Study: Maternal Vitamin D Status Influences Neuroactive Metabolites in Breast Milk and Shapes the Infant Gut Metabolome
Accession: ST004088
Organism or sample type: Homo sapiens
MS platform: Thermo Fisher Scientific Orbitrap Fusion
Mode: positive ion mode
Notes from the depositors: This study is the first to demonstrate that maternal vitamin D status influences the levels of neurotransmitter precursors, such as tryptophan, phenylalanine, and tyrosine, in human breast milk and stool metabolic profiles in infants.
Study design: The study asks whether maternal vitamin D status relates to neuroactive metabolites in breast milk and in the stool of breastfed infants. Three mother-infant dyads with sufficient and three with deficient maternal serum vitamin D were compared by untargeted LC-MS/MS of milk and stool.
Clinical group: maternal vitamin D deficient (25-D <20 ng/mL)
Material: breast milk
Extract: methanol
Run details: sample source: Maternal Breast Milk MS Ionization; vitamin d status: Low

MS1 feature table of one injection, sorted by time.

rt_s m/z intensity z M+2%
545 217.1070 2.5e4 - -
547 217.1069 1.8e4 - -
550 371.2644 1.8e4 - -
551 371.3004 9.1e4 - -
551 217.1071 2.2e4 - -
552 371.3481 1.8e4 - -
552 371.2790 1.2e4 - -
555 371.3005 8.9e4 1 -
555 140.0819 3.3e4 - -
555 371.3365 3.8e4 - -
555 371.2666 1.7e4 - -
556 371.3668 2.4e4 - -
558 371.2613 1.5e4 - -
559 371.3529 1.1e4 - -
560 371.3638 2.5e4 - -
560 372.3037 1.9e4 - -
560 180.0961 1.6e4 - -
562 111.0918 2.4e4 - -
562 371.3676 1.2e4 - -
562 227.1026 1.4e4 - -
563 137.0822 1.7e4 - -
563 142.0975 1.4e4 - -
564 371.3007 9.3e4 - -
564 126.1026 3.0e4 - -
564 371.2849 1.5e4 - -
567 414.3573 2.3e4 - -
567 369.3186 1.6e4 - -
567 319.0347 1.4e4 - -
568 202.1074 1.7e4 - -
568 316.2118 1.5e4 - -
569 196.1261 2.6e4 - -
570 158.0356 1.6e4 - -
571 217.1046 2.6e4 - -
571 371.3491 1.4e4 - -
572 371.4030 1.3e4 - -
572 371.2888 1.3e4 - -
574 372.3018 1.9e4 - -
575 241.1838 1.3e4 - -
575 371.3642 2.2e4 - -
575 427.3609 1.2e4 - -
576 158.0965 1.9e4 - -
576 371.4009 1.6e4 - -
579 371.2258 1.2e4 - -
580 371.2653 2.1e4 - -
580 371.3574 1.3e4 - -
583 371.3677 2.0e4 - -
584 128.1183 1.1e4 - -
584 152.0706 8.5e4 - -
584 186.1853 2.6e4 - -
586 371.3010 7.9e4 - -
587 246.1700 1.7e4 - -
587 173.0808 1.4e4 - -
588 371.3005 8.5e4 1 -
588 157.0859 1.4e4 - -
590 384.1146 6.9e4 1 -
590 371.3625 1.4e4 - -
592 371.3522 1.3e4 - -
593 371.2629 2.2e4 - -
594 298.0968 7.9e4 1 -
595 371.4026 1.2e4 - -
598 371.3006 9.6e4 - -
598 185.1285 3.9e4 - -
599 371.2870 1.6e4 - -
600 371.2272 1.4e4 - -
600 371.3008 9.3e4 - -
601 371.3492 1.4e4 - -
602 171.1016 1.5e4 - -
602 294.1829 1.7e4 - -
603 371.3444 2.2e4 - -
604 316.2117 3.7e4 1 -
604 371.3988 1.2e4 - -
604 372.3033 1.9e4 - -
607 197.0669 1.9e4 - -
608 371.4004 1.2e4 - -
610 371.3007 8.5e4 1 -
610 524.0447 1.6e4 - -
615 524.2954 1.5e4 - -
615 393.1402 1.3e4 - -
617 371.2286 1.4e4 - -
619 242.0110 2.0e4 - -
619 244.0114 1.3e4 - -
619 135.1016 2.0e4 - -
623 256.1754 5.4e4 1 -
623 261.1308 5.9e4 1 -
623 133.0860 1.4e4 - -
624 371.3663 2.0e4 - -
624 371.3005 8.3e4 - -
629 371.2283 1.3e4 - -
629 371.3290 8.9e4 - -
630 467.2609 2.0e4 2 -
630 369.3190 1.2e4 - -
630 173.0808 1.1e4 - -
633 171.1016 1.5e4 - -
633 371.3464 1.5e4 - -
633 253.1282 1.8e4 - -
634 371.3007 8.8e4 - -
634 298.1859 2.9e4 - -
634 371.4010 1.4e4 - -
635 418.3794 1.3e4 - -
637 209.1384 2.8e4 - -
